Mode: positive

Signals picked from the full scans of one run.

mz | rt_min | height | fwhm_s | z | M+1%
1136.889 | 5.94 | 2.1e1 | 4 | - | -
570.335 | 5.96 | 6.6e1 | 2 | - | -
801.219 | 5.96 | 3.1e1 | 7 | - | -
687.187 | 5.98 | 6.0e1 | 4 | - | -
805.217 | 5.99 | 7.9e1 | 4 | - | -
169.977 | 6.00 | 1.7e1 | 5 | - | -
193.121 | 6.00 | 7.1e1 | 3 | - | -
570.342 | 6.01 | 4.1e1 | 2 | - | -
102.092 | 6.01 | 2.7e1 | 11 | - | -
201.011 | 6.01 | 2.0e1 | 4 | - | -
139.984 | 6.03 | 1.8e1 | 8 | - | -
130.965 | 6.04 | 4.8e1 | 3 | - | -
631.166 | 6.05 | 8.4e1 | 4 | - | -
111.018 | 6.05 | 8.0e1 | 58 | - | -
271.194 | 6.05 | 4.6e1 | 3 | - | -
1209.433 | 6.05 | 1.5e1 | 8 | - | -
353.085 | 6.06 | 3.7e1 | 8 | - | -
727.174 | 6.06 | 3.2e1 | 4 | - | -
110.018 | 6.07 | 2.5e1 | 13 | - | -
827.258 | 6.07 | 1.8e1 | 4 | - | -
765.217 | 6.07 | 1.6e1 | 3 | - | -
659.190 | 6.08 | 7.6e1 | 3 | - | -
528.298 | 6.08 | 2.7e1 | 6 | - | -
115.963 | 6.08 | 2.2e1 | 14 | - | -
112.960 | 6.08 | 1.7e1 | 4 | - | -
761.189 | 6.10 | 3.9e1 | 3 | - | -
331.078 | 6.11 | 4.4e1 | 5 | - | -
159.966 | 6.11 | 1.5e1 | 11 | - | -
570.339 | 6.11 | 7.3e1 | 8 | - | -
154.997 | 6.11 | 3.8e1 | 16 | - | -
186.953 | 6.14 | 4.0e1 | 3 | - | -
211.133 | 6.15 | 5.5e1 | 5 | - | -
114.971 | 6.15 | 1.6e1 | 12 | - | -
186.958 | 6.19 | 4.7e1 | 15 | - | -
102.088 | 6.19 | 2.5e1 | 5 | - | -
139.991 | 6.20 | 2.0e1 | 9 | - | -
557.158 | 6.22 | 7.3e1 | 4 | - | -
570.332 | 6.22 | 6.3e1 | 3 | - | -
659.203 | 6.22 | 2.7e1 | 4 | - | -
557.165 | 6.23 | 7.2e1 | 5 | - | -
801.235 | 6.23 | 3.1e1 | 5 | - | -
102.092 | 6.23 | 2.3e1 | 8 | - | -
169.975 | 6.25 | 2.0e1 | 7 | - | -
100.508 | 6.27 | 2.0e1 | 26 | - | -
110.017 | 6.28 | 2.3e1 | 9 | - | -
509.142 | 6.28 | 3.7e1 | 4 | - | -
186.955 | 6.31 | 4.5e1 | 10 | - | -
161.132 | 6.32 | 7.9e1 | 3 | - | -
257.223 | 6.32 | 5.4e1 | 3 | - | -
408.246 | 6.32 | 4.6e1 | 3 | - | -
186.958 | 6.32 | 4.1e1 | 4 | - | -
463.302 | 6.32 | 3.3e1 | 2 | - | -
437.284 | 6.32 | 2.6e1 | 3 | - | -
808.335 | 6.32 | 1.6e1 | 3 | - | -
714.290 | 6.33 | 6.7e1 | 3 | - | -
643.370 | 6.33 | 3.5e1 | 3 | - | -
715.280 | 6.33 | 3.4e1 | 4 | - | -
847.225 | 6.33 | 3.0e1 | 3 | - | -
613.148 | 6.33 | 4.7e1 | 3 | - | -
671.189 | 6.34 | 1.8e1 | 5 | - | -
201.011 | 6.35 | 1.7e1 | 3 | - | -
154.996 | 6.36 | 3.7e1 | 12 | - | -
182.981 | 6.39 | 3.0e1 | 6 | - | -
803.213 | 6.39 | 2.8e1 | 4 | - | -
778.226 | 6.40 | 8.2e1 | 3 | - | -
281.225 | 6.40 | 7.9e1 | 3 | - | -
556.152 | 6.40 | 6.7e1 | 3 | - | -
806.184 | 6.40 | 4.5e1 | 2 | - | -
818.197 | 6.40 | 1.6e1 | 4 | - | -
807.188 | 6.41 | 4.2e1 | 3 | - | -
418.079 | 6.41 | 3.0e1 | 2 | - | -
729.201 | 6.47 | 7.3e1 | 4 | - | -
893.801 | 6.50 | 2.3e1 | 4 | 3 | 109
139.986 | 6.51 | 1.6e1 | 4 | - | -
154.993 | 6.52 | 3.3e1 | 3 | - | -
145.928 | 6.53 | 1.5e1 | 5 | - | -
186.959 | 6.54 | 5.3e1 | 22 | - | -
241.889 | 6.55 | 1.9e1 | 4 | - | -
159.966 | 6.56 | 1.5e1 | 6 | - | -
115.965 | 6.57 | 2.7e1 | 9 | - | -
169.978 | 6.57 | 2.0e1 | 4 | - | -
154.997 | 6.60 | 3.8e1 | 4 | - | -
301.256 | 6.62 | 7.5e1 | 4 | - | -
729.353 | 6.62 | 4.7e1 | 3 | - | -
283.236 | 6.63 | 1.9e1 | 5 | - | -
102.091 | 6.66 | 3.3e1 | 8 | - | -
139.987 | 6.68 | 1.7e1 | 7 | - | -
142.966 | 6.69 | 1.5e1 | 4 | - | -
171.993 | 6.70 | 1.6e1 | 2 | - | -
115.963 | 6.73 | 3.3e1 | 9 | - | -
839.291 | 6.73 | 1.6e1 | 4 | - | -
112.017 | 6.75 | 3.5e1 | 9 | - | -
145.931 | 6.75 | 1.7e1 | 5 | - | -
115.966 | 6.76 | 2.3e1 | 18 | - | -
112.015 | 6.78 | 4.1e1 | 34 | - | -
128.951 | 6.79 | 7.2e1 | 74 | - | -
154.994 | 6.84 | 4.1e1 | 13 | - | -
182.978 | 6.84 | 3.7e1 | 6 | - | -
285.174 | 6.86 | 2.1e1 | 5 | - | -
102.090 | 6.88 | 2.2e1 | 4 | - | -
271.186 | 6.91 | 1.9e1 | 4 | - | -
112.015 | 6.92 | 4.5e1 | 18 | - | -
201.004 | 6.92 | 2.8e1 | 16 | - | -
169.977 | 6.92 | 1.8e1 | 6 | - | -
111.982 | 6.93 | 3.7e1 | 6 | - | -
415.158 | 6.93 | 1.6e1 | 5 | - | -
182.982 | 6.94 | 4.2e1 | 7 | - | -
158.000 | 6.95 | 1.6e1 | 3 | - | -
185.982 | 6.96 | 1.6e1 | 7 | - | -
241.882 | 6.97 | 2.5e1 | 6 | - | -
581.296 | 7.00 | 2.3e1 | 4 | - | -
154.996 | 7.03 | 3.9e1 | 15 | - | -
182.984 | 7.04 | 3.3e1 | 3 | - | -
115.965 | 7.05 | 2.8e1 | 7 | - | -
111.984 | 7.05 | 2.3e1 | 3 | - | -
430.003 | 7.07 | 4.8e1 | 3 | - | -
602.323 | 7.07 | 1.5e1 | 5 | - | -
333.088 | 7.08 | 6.0e1 | 4 | - | -
426.029 | 7.08 | 3.4e1 | 3 | - | -
139.986 | 7.08 | 2.2e1 | 12 | - | -
100.508 | 7.08 | 1.8e1 | 30 | - | -
186.955 | 7.09 | 4.5e1 | 6 | - | -
111.981 | 7.10 | 3.2e1 | 4 | - | -
169.979 | 7.10 | 1.9e1 | 6 | - | -
102.091 | 7.12 | 3.3e1 | 5 | - | -
201.004 | 7.13 | 2.1e1 | 5 | - | -
301.076 | 7.14 | 6.4e1 | 4 | - | -
908.300 | 7.14 | 2.4e1 | 4 | - | -
239.179 | 7.15 | 4.9e1 | 3 | - | -
719.382 | 7.15 | 3.9e1 | 4 | - | -
775.280 | 7.15 | 3.8e1 | 2 | - | -
681.414 | 7.15 | 8.2e1 | 3 | 1 | 52
594.280 | 7.15 | 7.2e1 | 4 | - | -
424.160 | 7.15 | 5.4e1 | 4 | - | -
1094.507 | 7.15 | 5.4e1 | 3 | 1 | 53
374.293 | 7.15 | 3.1e1 | 5 | - | -
813.287 | 7.15 | 2.8e1 | 2 | - | -
107.084 | 7.15 | 2.7e1 | 4 | - | -
362.139 | 7.15 | 2.1e1 | 3 | - | -
475.347 | 7.15 | 1.7e1 | 5 | - | -
706.372 | 7.16 | 7.1e1 | 3 | - | -
604.416 | 7.16 | 6.6e1 | 3 | - | -
267.066 | 7.16 | 6.4e1 | 4 | - | -
360.271 | 7.16 | 6.3e1 | 3 | - | -
424.152 | 7.16 | 6.2e1 | 3 | - | -
135.117 | 7.16 | 5.0e1 | 3 | - | -
586.418 | 7.16 | 4.4e1 | 3 | - | -
693.362 | 7.16 | 3.0e1 | 4 | - | -
151.107 | 7.16 | 1.5e1 | 3 | - | -
387.145 | 7.17 | 5.4e1 | 4 | - | -
167.143 | 7.17 | 3.9e1 | 4 | - | -
125.096 | 7.17 | 2.0e1 | 4 | - | -
393.134 | 7.17 | 1.5e1 | 3 | - | -
182.980 | 7.21 | 2.8e1 | 3 | - | -
315.233 | 7.21 | 6.8e1 | 3 | - | -
676.237 | 7.21 | 4.9e1 | 3 | - | -
159.967 | 7.23 | 1.8e1 | 4 | - | -
298.229 | 7.23 | 1.7e1 | 4 | - | -
145.928 | 7.24 | 1.6e1 | 5 | - | -
616.288 | 7.26 | 3.0e1 | 4 | - | -
241.885 | 7.26 | 2.0e1 | 6 | - | -
169.976 | 7.28 | 2.0e1 | 9 | - | -
477.299 | 7.28 | 1.7e1 | 5 | - | -
529.153 | 7.30 | 4.2e1 | 4 | - | -
549.140 | 7.30 | 1.9e1 | 3 | - | -
186.958 | 7.31 | 4.9e1 | 14 | - | -
182.981 | 7.31 | 3.2e1 | 7 | - | -
154.999 | 7.31 | 3.2e1 | 2 | - | -
626.080 | 7.31 | 1.7e1 | 5 | - | -
115.962 | 7.32 | 2.8e1 | 5 | - | -
143.957 | 7.32 | 1.6e1 | 5 | - | -
111.981 | 7.33 | 3.2e1 | 9 | - | -
130.966 | 7.34 | 7.3e1 | 91 | 1 | 7
552.325 | 7.37 | 1.5e1 | 6 | - | -
226.180 | 7.38 | 4.3e1 | 3 | - | -
127.036 | 7.40 | 3.1e1 | 4 | - | -
473.133 | 7.41 | 6.2e1 | 4 | - | -
401.176 | 7.41 | 3.9e1 | 3 | - | -
301.974 | 7.41 | 2.2e1 | 3 | - | -
109.026 | 7.42 | 1.5e1 | 4 | - | -
112.016 | 7.43 | 5.0e1 | 23 | - | -
269.172 | 7.45 | 2.2e1 | 3 | - | -
110.018 | 7.46 | 3.5e1 | 82 | - | -
169.977 | 7.47 | 2.6e1 | 9 | - | -
100.508 | 7.48 | 2.4e1 | 9 | - | -
123.115 | 7.51 | 2.4e1 | 4 | - | -
285.062 | 7.52 | 7.0e1 | 3 | - | -
211.130 | 7.52 | 6.0e1 | 3 | - | -
284.063 | 7.52 | 2.5e1 | 3 | - | -
511.197 | 7.53 | 7.5e1 | 4 | - | -
239.070 | 7.53 | 1.9e1 | 4 | - | -
186.959 | 7.54 | 4.9e1 | 7 | - | -
241.886 | 7.54 | 2.1e1 | 5 | - | -
182.981 | 7.55 | 4.4e1 | 3 | - | -
102.092 | 7.55 | 2.3e1 | 14 | - | -
139.985 | 7.55 | 2.1e1 | 4 | - | -
201.008 | 7.55 | 2.0e1 | 5 | - | -
184.990 | 7.56 | 1.5e1 | 4 | - | -
131.088 | 7.58 | 2.1e1 | 4 | - | -
135.117 | 7.59 | 7.9e1 | 3 | - | -
133.101 | 7.59 | 7.9e1 | 6 | - | -
367.159 | 7.59 | 5.8e1 | 6 | - | -
171.101 | 7.59 | 5.2e1 | 4 | - | -
313.234 | 7.59 | 4.9e1 | 3 | - | -
699.420 | 7.59 | 3.3e1 | 2 | - | -
711.394 | 7.59 | 3.3e1 | 3 | - | -
882.478 | 7.59 | 3.1e1 | 3 | - | -
779.306 | 7.59 | 3.0e1 | 3 | 1 | 62
685.449 | 7.59 | 8.0e1 | 2 | - | -
426.167 | 7.59 | 7.0e1 | 5 | - | -
710.400 | 7.59 | 5.5e1 | 4 | - | -
1103.569 | 7.59 | 2.3e1 | 3 | - | -
425.189 | 7.59 | 1.7e1 | 4 | - | -
726.398 | 7.59 | 1.6e1 | 4 | - | -
481.312 | 7.60 | 6.4e1 | 4 | 1 | 27
133.098 | 7.60 | 4.9e1 | 4 | - | -
151.110 | 7.60 | 4.3e1 | 3 | - | -
253.072 | 7.60 | 3.1e1 | 4 | - | -
768.302 | 7.60 | 1.8e1 | 4 | - | -
110.014 | 7.62 | 2.9e1 | 7 | - | -
165.128 | 7.63 | 7.1e1 | 3 | - | -
324.084 | 7.63 | 3.3e1 | 4 | - | -
323.082 | 7.64 | 5.8e1 | 3 | - | -
182.984 | 7.64 | 4.1e1 | 4 | - | -
201.002 | 7.64 | 2.1e1 | 4 | - | -
154.989 | 7.65 | 2.7e1 | 4 | - | -
169.980 | 7.65 | 1.6e1 | 4 | - | -
601.322 | 7.68 | 7.6e1 | 3 | - | -
761.293 | 7.69 | 7.6e1 | 3 | - | -
237.147 | 7.69 | 7.3e1 | 3 | - | -
478.238 | 7.69 | 4.9e1 | 4 | - | -
603.322 | 7.69 | 2.1e1 | 3 | - | -
121.102 | 7.70 | 7.5e1 | 4 | 1 | 12
105.070 | 7.70 | 6.5e1 | 4 | - | -
215.165 | 7.70 | 5.0e1 | 4 | - | -
109.099 | 7.70 | 3.0e1 | 6 | - | -
115.075 | 7.70 | 2.8e1 | 3 | - | -
754.297 | 7.70 | 2.8e1 | 4 | - | -
747.302 | 7.70 | 2.8e1 | 5 | - | -
137.095 | 7.70 | 2.6e1 | 5 | - | -
155.107 | 7.70 | 2.3e1 | 4 | - | -
151.146 | 7.70 | 2.1e1 | 3 | - | -
111.081 | 7.70 | 1.7e1 | 3 | - | -
107.086 | 7.70 | 3.5e1 | 4 | - | -
440.180 | 7.70 | 2.7e1 | 4 | - | -
277.099 | 7.70 | 2.3e1 | 4 | - | -
113.097 | 7.70 | 2.0e1 | 5 | - | -
552.327 | 7.71 | 6.2e1 | 4 | - | -
239.067 | 7.71 | 3.1e1 | 3 | - | -
102.088 | 7.72 | 1.5e1 | 7 | - | -
128.954 | 7.75 | 6.0e1 | 4 | - | -
111.980 | 7.75 | 3.6e1 | 4 | - | -
115.965 | 7.77 | 3.2e1 | 18 | - | -
128.950 | 7.81 | 5.9e1 | 3 | - | -
112.016 | 7.81 | 4.1e1 | 6 | - | -
185.982 | 7.81 | 1.7e1 | 3 | - | -
130.967 | 7.82 | 6.9e1 | 29 | - | -
102.089 | 7.82 | 2.0e1 | 5 | - | -
275.203 | 7.83 | 3.6e1 | 3 | - | -
109.101 | 7.83 | 1.6e1 | 4 | - | -
169.980 | 7.84 | 2.4e1 | 4 | - | -
552.329 | 7.88 | 6.9e1 | 5 | - | -
169.981 | 7.89 | 1.9e1 | 2 | - | -
182.984 | 7.90 | 3.5e1 | 8 | - | -
154.993 | 7.91 | 4.2e1 | 3 | - | -
100.506 | 7.91 | 2.5e1 | 13 | - | -
684.253 | 7.92 | 3.8e1 | 4 | - | -
617.228 | 7.92 | 2.7e1 | 3 | - | -
577.193 | 7.92 | 1.5e1 | 3 | - | -
680.267 | 7.92 | 6.3e1 | 4 | 1 | 38
602.345 | 7.92 | 6.0e1 | 5 | - | -
620.219 | 7.92 | 2.4e1 | 6 | - | -
679.267 | 7.93 | 4.7e1 | 5 | - | -
111.984 | 7.93 | 3.4e1 | 19 | - | -
139.990 | 7.93 | 2.2e1 | 3 | - | -
293.215 | 7.93 | 1.9e1 | 4 | - | -
127.042 | 7.93 | 1.7e1 | 6 | - | -
505.281 | 7.95 | 6.1e1 | 5 | - | -
641.240 | 7.95 | 5.4e1 | 5 | - | -
1223.560 | 7.95 | 5.3e1 | 4 | - | -
487.288 | 7.95 | 5.1e1 | 3 | - | -
284.250 | 7.95 | 3.0e1 | 3 | - | -
249.061 | 7.95 | 2.8e1 | 3 | - | -
1186.649 | 7.95 | 1.8e1 | 4 | - | -
171.992 | 7.95 | 1.5e1 | 6 | - | -
273.218 | 7.96 | 3.5e1 | 4 | - | -
608.315 | 7.96 | 3.1e1 | 4 | - | -
311.116 | 7.96 | 2.6e1 | 3 | - | -
302.109 | 7.96 | 2.0e1 | 5 | 2 | 40
621.237 | 7.96 | 1.9e1 | 3 | - | -
485.285 | 7.97 | 6.8e1 | 5 | - | -
548.298 | 7.97 | 4.5e1 | 3 | - | -
300.244 | 7.97 | 2.7e1 | 2 | - | -
637.236 | 7.97 | 5.6e1 | 4 | - | -
529.280 | 7.97 | 5.5e1 | 3 | - | -
111.518 | 7.98 | 1.7e1 | 23 | - | -
128.951 | 7.99 | 5.7e1 | 11 | - | -
159.967 | 8.01 | 1.7e1 | 5 | - | -
185.985 | 8.01 | 1.5e1 | 6 | - | -
186.957 | 8.02 | 5.8e1 | 31 | - | -
241.886 | 8.03 | 2.5e1 | 9 | - | -
100.506 | 8.03 | 2.6e1 | 4 | - | -
184.981 | 8.04 | 2.0e1 | 6 | - | -
301.257 | 8.06 | 5.0e1 | 3 | - | -
550.316 | 8.06 | 3.5e1 | 4 | - | -
567.309 | 8.06 | 2.3e1 | 4 | - | -
154.998 | 8.07 | 4.8e1 | 5 | - | -
102.092 | 8.07 | 2.0e1 | 11 | - | -
115.967 | 8.08 | 3.1e1 | 6 | - | -
128.952 | 8.08 | 6.9e1 | 71 | - | -
299.236 | 8.09 | 1.7e1 | 4 | - | -
111.980 | 8.10 | 3.4e1 | 7 | - | -
100.508 | 8.10 | 2.6e1 | 6 | - | -
182.980 | 8.11 | 4.3e1 | 7 | - | -
112.015 | 8.13 | 6.2e1 | 25 | - | -
115.963 | 8.13 | 2.7e1 | 5 | - | -
112.961 | 8.13 | 1.9e1 | 4 | - | -
149.024 | 8.14 | 5.0e1 | 3 | - | -
154.991 | 8.14 | 3.2e1 | 3 | - | -
169.976 | 8.14 | 2.3e1 | 8 | - | -
181.156 | 8.15 | 2.3e1 | 4 | - | -
102.091 | 8.19 | 2.3e1 | 12 | - | -
143.959 | 8.23 | 1.8e1 | 5 | - | -
154.996 | 8.25 | 3.9e1 | 9 | - | -
186.960 | 8.25 | 5.8e1 | 3 | - | -
139.988 | 8.28 | 2.8e1 | 11 | - | -
275.204 | 8.28 | 2.0e1 | 4 | - | -
171.993 | 8.28 | 1.8e1 | 5 | - | -
112.962 | 8.30 | 1.9e1 | 6 | - | -
115.966 | 8.32 | 3.2e1 | 23 | - | -
111.981 | 8.33 | 3.6e1 | 4 | - | -
159.960 | 8.36 | 1.7e1 | 5 | - | -
503.238 | 8.38 | 3.6e1 | 5 | - | -
331.231 | 8.38 | 2.6e1 | 4 | - | -
331.222 | 8.39 | 2.8e1 | 4 | - | -
100.505 | 8.41 | 3.0e1 | 5 | - | -
385.168 | 8.41 | 1.7e1 | 3 | - | -
184.982 | 8.41 | 2.4e1 | 6 | - | -
109.098 | 8.41 | 1.8e1 | 4 | - | -
353.224 | 8.42 | 2.0e1 | 2 | - | -
171.992 | 8.43 | 1.5e1 | 5 | - | -
139.985 | 8.45 | 3.6e1 | 4 | - | -
577.268 | 8.45 | 2.2e1 | 4 | - | -
102.090 | 8.45 | 2.0e1 | 4 | - | -
143.955 | 8.45 | 1.6e1 | 6 | - | -
186.961 | 8.46 | 5.6e1 | 4 | - | -
169.976 | 8.46 | 3.0e1 | 5 | - | -
636.233 | 8.46 | 1.7e1 | 4 | - | -
111.984 | 8.47 | 3.2e1 | 11 | - | -
154.993 | 8.52 | 6.1e1 | 28 | - | -
265.102 | 8.52 | 3.2e1 | 5 | - | -
241.881 | 8.52 | 2.7e1 | 6 | - | -
130.967 | 8.54 | 6.8e1 | 33 | - | -
139.991 | 8.55 | 2.5e1 | 4 | - | -
186.957 | 8.56 | 5.5e1 | 9 | - | -
159.963 | 8.56 | 1.5e1 | 6 | - | -
241.885 | 8.58 | 3.1e1 | 9 | - | -
102.088 | 8.58 | 2.2e1 | 13 | - | -
485.234 | 8.58 | 2.5e1 | 3 | - | -
201.009 | 8.60 | 2.5e1 | 5 | - | -
139.988 | 8.61 | 3.7e1 | 5 | - | -
111.520 | 8.64 | 2.5e1 | 16 | - | -
184.984 | 8.66 | 2.5e1 | 10 | - | -
186.959 | 8.67 | 6.1e1 | 3 | - | -
113.061 | 8.67 | 1.7e1 | 4 | - | -
102.092 | 8.70 | 2.2e1 | 4 | - | -
130.966 | 8.71 | 6.4e1 | 27 | - | -
139.984 | 8.71 | 3.6e1 | 6 | - | -
169.975 | 8.71 | 2.4e1 | 7 | - | -
518.324 | 8.74 | 5.5e1 | 5 | - | -
111.982 | 8.74 | 3.3e1 | 16 | - | -
143.960 | 8.74 | 2.4e1 | 17 | - | -
115.965 | 8.75 | 3.5e1 | 43 | - | -
258.886 | 8.75 | 1.9e1 | 7 | - | -
182.983 | 8.79 | 4.4e1 | 14 | - | -
241.884 | 8.79 | 3.3e1 | 5 | - | -
159.965 | 8.79 | 1.6e1 | 9 | - | -
186.958 | 8.81 | 6.6e1 | 8 | - | -
184.989 | 8.81 | 2.4e1 | 5 | - | -
102.094 | 8.83 | 2.5e1 | 4 | - | -
169.977 | 8.83 | 2.3e1 | 6 | - | -
111.519 | 8.83 | 2.1e1 | 4 | - | -
112.958 | 8.84 | 2.1e1 | 4 | - | -
139.987 | 8.85 | 3.6e1 | 7 | - | -
140.992 | 8.86 | 1.6e1 | 4 | - | -
476.280 | 8.87 | 6.3e1 | 4 | - | -
111.524 | 8.88 | 1.8e1 | 4 | - | -
235.166 | 8.90 | 2.4e1 | 3 | - | -
364.130 | 8.90 | 3.5e1 | 4 | - | -
518.323 | 8.92 | 6.7e1 | 2 | - | -
243.884 | 8.95 | 1.6e1 | 3 | - | -
102.091 | 8.98 | 3.0e1 | 8 | - | -
159.971 | 8.98 | 1.6e1 | 8 | - | -
139.982 | 8.99 | 3.5e1 | 4 | - | -
111.519 | 8.99 | 2.5e1 | 5 | - | -
169.975 | 8.99 | 2.0e1 | 10 | - | -
171.991 | 8.99 | 1.6e1 | 5 | - | -
111.984 | 9.00 | 2.0e1 | 3 | - | -
182.982 | 9.01 | 4.4e1 | 7 | - | -
159.967 | 9.03 | 1.8e1 | 7 | - | -
